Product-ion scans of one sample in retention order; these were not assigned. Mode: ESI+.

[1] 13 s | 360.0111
main peaks (15-100%) | 279.038, 272.066, 261.028, 219.018, 201.006, 200.045, 191.040, 189.005, 182.033, 161.027

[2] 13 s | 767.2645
main peaks (15-100%) | 603.140, 483.101, 427.137, 427.077, 354.108, 345.103, 321.048, 279.039, 264.077, 261.028

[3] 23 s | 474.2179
other peaks (0-15%) | 279.036, 163.065, 145.046, 133.104, 97.030, 91.058, 91.040
main peaks (15-100%) | 132.101, 132.075, 86.096

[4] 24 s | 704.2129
other peaks (0-15%) | 366.108, 353.091, 325.113, 163.060, 145.049
main peaks (15-100%) | 365.105, 362.097

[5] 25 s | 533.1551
other peaks (0-15%) | 344.087
main peaks (15-100%) | 362.096, 353.092, 321.046, 281.069, 272.066, 263.060, 200.044, 191.039, 182.034

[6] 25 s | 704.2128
other peaks (0-15%) | 366.109, 353.091, 325.112, 163.060, 145.049
main peaks (15-100%) | 365.105, 362.096

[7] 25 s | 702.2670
other peaks (0-15%) | 365.106, 363.102, 353.091, 343.123, 281.071, 272.065
main peaks (15-100%) | 362.097, 325.113, 163.060, 145.049

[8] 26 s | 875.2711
other peaks (0-15%) | 533.654, 533.156, 363.100
main peaks (15-100%) | 362.097

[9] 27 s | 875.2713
other peaks (0-15%) | 533.655, 533.154, 363.099, 353.090
main peaks (15-100%) | 362.097

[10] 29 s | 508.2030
other peaks (0-15%) | 204.087, 167.086, 163.059, 149.059, 121.085, 104.057, 103.055
main peaks (15-100%) | 365.104, 166.085, 120.081

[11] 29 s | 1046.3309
other peaks (0-15%) | 534.161, 363.102, 343.124, 325.112
main peaks (15-100%) | 533.659, 533.155, 365.104, 362.097

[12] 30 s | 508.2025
other peaks (0-15%) | 365.104, 204.084, 167.090, 149.062, 138.056, 131.051, 121.084
main peaks (15-100%) | 166.086, 120.081

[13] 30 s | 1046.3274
other peaks (0-15%) | 534.153, 365.106, 363.099, 343.128, 325.114, 163.059
main peaks (15-100%) | 533.655, 533.155, 362.096

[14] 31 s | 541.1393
other peaks (0-15%) | 275.004, 127.039
main peaks (15-100%) | 397.042, 379.038, 337.025, 295.010, 279.003, 276.999, 271.048, 174.966

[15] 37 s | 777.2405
other peaks (0-15%) | 434.032, 397.051, 337.022, 295.011
main peaks (15-100%) | 435.127, 435.015, 433.020, 362.099, 281.065, 277.001

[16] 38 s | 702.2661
other peaks (0-15%) | 365.107, 363.097, 353.093, 325.114, 281.071, 272.064, 164.064, 145.051
main peaks (15-100%) | 362.098, 163.060

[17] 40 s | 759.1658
main peaks (15-100%) | 603.143, 543.112, 483.102, 437.058, 435.056, 417.048, 322.057, 321.048, 279.040, 261.027

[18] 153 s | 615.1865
other peaks (0-15%) | 302.074, 301.067
main peaks (15-100%) | 338.108, 337.106

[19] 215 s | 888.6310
other peaks (0-15%) | 477.198, 442.227, 287.178, 259.092, 189.122
main peaks (15-100%) | 286.177, 211.143, 191.119, 183.150, 120.080

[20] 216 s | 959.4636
other peaks (0-15%) | 859.419, 825.901, 763.865, 504.757, 287.176, 212.145, 211.143, 189.122
main peaks (15-100%) | 286.176, 183.148

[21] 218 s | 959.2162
other peaks (0-15%) | 859.426, 858.923, 858.392, 385.242, 189.123, 184.150
main peaks (15-100%) | 287.179, 286.175, 211.144, 183.149

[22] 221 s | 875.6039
other peaks (0-15%) | 428.215, 185.134, 86.097
main peaks (15-100%) | 287.179, 286.176, 244.089, 211.146, 189.121, 183.151, 157.133

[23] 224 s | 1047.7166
other peaks (0-15%) | 927.417, 848.078, 211.144, 189.124, 183.155, 175.034, 132.995, 113.069
main peaks (15-100%) | 287.182, 286.175

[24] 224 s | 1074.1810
other peaks (0-15%) | 979.472, 979.134, 978.801, 939.776, 774.984, 286.241, 211.149
main peaks (15-100%) | 287.180, 286.176, 183.147

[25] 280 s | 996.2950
main peaks (15-100%) | 566.329, 473.237, 410.239, 367.234, 340.160, 282.178, 245.134, 226.118, 211.145, 136.078

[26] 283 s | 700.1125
main peaks (15-100%) | 578.312, 268.165, 245.125, 227.106, 226.120, 211.145, 198.122, 183.148, 136.076, 120.079

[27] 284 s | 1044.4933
main peaks (15-100%) | 332.165, 261.122, 245.128, 226.118, 211.144, 198.123, 197.128, 183.147, 159.093, 115.085

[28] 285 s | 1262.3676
main peaks (15-100%) | 1072.564, 1072.057, 1071.558, 578.296, 566.328, 473.239, 410.241, 367.234, 268.166, 226.120

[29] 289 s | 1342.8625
main peaks (15-100%) | 682.373, 584.307, 578.297, 566.330, 453.243, 410.242, 318.143, 268.166, 226.121, 211.144

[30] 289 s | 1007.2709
main peaks (15-100%) | 682.867, 584.304, 578.295, 473.241, 367.231, 340.183, 268.164, 226.118, 211.145, 183.147

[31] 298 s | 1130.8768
main peaks (15-100%) | 697.373, 598.309, 511.286, 436.252, 327.164, 323.169, 226.118, 211.145, 198.127, 183.149

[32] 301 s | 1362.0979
main peaks (15-100%) | 1143.650, 436.253, 410.236, 367.233, 323.169, 268.163, 226.118, 211.143, 198.124, 183.149

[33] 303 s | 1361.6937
main peaks (15-100%) | 578.298, 436.259, 410.239, 340.164, 323.172, 282.187, 268.167, 226.119, 211.144, 183.151

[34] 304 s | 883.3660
other peaks (0-15%) | 624.366, 354.175, 327.166
main peaks (15-100%) | 436.255, 323.172, 226.117, 217.133, 211.144, 198.123, 183.149

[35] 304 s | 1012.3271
main peaks (15-100%) | 624.373, 511.286, 436.255, 354.176, 341.179, 323.173, 226.118, 211.145, 198.122, 183.149

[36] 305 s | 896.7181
main peaks (15-100%) | 465.211, 453.238, 323.171, 233.123, 226.119, 212.143, 211.143, 198.123, 183.148, 136.075

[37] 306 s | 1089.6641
main peaks (15-100%) | 453.242, 436.255, 323.170, 268.163, 226.118, 211.146, 198.122, 183.148, 169.134, 101.070

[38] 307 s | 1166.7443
main peaks (15-100%) | 946.529, 598.304, 470.247, 436.253, 327.164, 323.170, 309.153, 226.118, 211.144, 183.149

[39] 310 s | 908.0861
main peaks (15-100%) | 624.371, 436.255, 354.177, 245.129, 226.118, 211.144, 198.123, 183.149, 169.137, 136.073

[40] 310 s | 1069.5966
main peaks (15-100%) | 753.443, 640.369, 624.373, 598.302, 436.255, 354.176, 323.172, 226.118, 211.144, 183.148

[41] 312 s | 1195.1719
main peaks (15-100%) | 598.300, 436.255, 399.227, 381.214, 323.169, 286.141, 268.128, 226.118, 211.145, 183.149

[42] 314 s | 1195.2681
main peaks (15-100%) | 1143.649, 399.225, 381.213, 327.165, 323.169, 286.140, 268.127, 226.118, 211.144, 183.147

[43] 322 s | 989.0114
main peaks (15-100%) | 624.363, 533.314, 511.281, 354.177, 327.161, 226.156, 226.119, 211.144, 198.123, 183.146

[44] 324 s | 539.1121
other peaks (0-15%) | 482.104, 481.100, 480.097, 453.109, 450.086, 449.096, 361.411, 283.980, 232.902
main peaks (15-100%) | 539.112

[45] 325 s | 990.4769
main peaks (15-100%) | 640.382, 507.217, 436.252, 354.177, 340.179, 327.163, 226.118, 211.146, 183.149, 101.071

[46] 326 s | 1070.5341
main peaks (15-100%) | 640.362, 598.307, 511.291, 453.243, 436.254, 354.180, 323.167, 226.118, 205.122, 183.150

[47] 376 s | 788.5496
other peaks (0-15%) | 622.033, 606.542, 605.544, 604.539, 601.517, 350.270, 341.309, 185.077
main peaks (15-100%) | 603.534, 184.072

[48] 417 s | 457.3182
other peaks (0-15%) | 311.176, 294.164, 277.191, 276.157, 275.194, 240.135, 239.135
main peaks (15-100%) | 293.162, 275.154, 257.143

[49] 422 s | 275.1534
other peaks (0-15%) | 258.150, 240.135, 147.996, 146.972, 144.011, 118.091, 114.919
main peaks (15-100%) | 275.154, 257.141, 239.132

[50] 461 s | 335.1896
other peaks (0-15%) | 333.147, 318.180, 227.095, 201.035, 197.011, 177.025, 158.995
main peaks (15-100%) | 335.190, 317.178, 157.016

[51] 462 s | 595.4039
other peaks (0-15%) | 337.200, 336.188, 319.189, 318.181, 317.248
main peaks (15-100%) | 335.189, 317.179

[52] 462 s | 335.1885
other peaks (0-15%) | 333.148, 179.042, 170.994, 131.000
main peaks (15-100%) | 335.193, 318.184, 317.177, 193.092, 189.001, 174.989

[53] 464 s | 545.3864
other peaks (0-15%) | 398.277, 354.214, 338.207, 337.203, 123.116, 108.088
main peaks (15-100%) | 336.196, 335.189, 318.184, 317.178

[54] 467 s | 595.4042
other peaks (0-15%) | 421.105, 416.183, 336.196, 318.182, 282.113, 260.012, 180.957, 113.035
main peaks (15-100%) | 335.188, 317.178

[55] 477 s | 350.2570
other peaks (0-15%) | 333.211, 332.215, 245.106, 223.051
main peaks (15-100%) | 331.216, 313.274, 313.207, 295.191, 167.017, 149.014

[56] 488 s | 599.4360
other peaks (0-15%) | 356.222, 339.216, 320.200
main peaks (15-100%) | 355.213, 338.209, 337.204, 319.193

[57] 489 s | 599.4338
other peaks (0-15%) | 356.217, 320.200
main peaks (15-100%) | 355.216, 338.209, 337.206, 319.196

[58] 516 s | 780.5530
other peaks (0-15%) | 599.489
main peaks (15-100%) | 780.548, 722.483, 721.480, 598.556, 598.492, 597.482, 575.499, 184.075, 146.983

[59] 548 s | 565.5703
other peaks (0-15%) | 565.566, 327.335, 183.113
main peaks (15-100%) | 311.315, 310.311, 309.331, 299.306, 283.284, 282.280, 281.297

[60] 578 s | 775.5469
other peaks (0-15%) | 634.589, 631.575, 505.333, 448.303, 331.212
main peaks (15-100%) | 737.503, 621.412, 387.280, 185.073, 184.072

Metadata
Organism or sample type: Homo sapiens
Mass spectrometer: maXis
Method: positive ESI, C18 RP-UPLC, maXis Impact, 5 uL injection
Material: breast milk
Clinical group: healthy
Extract: methanol-water (4:1)
Repository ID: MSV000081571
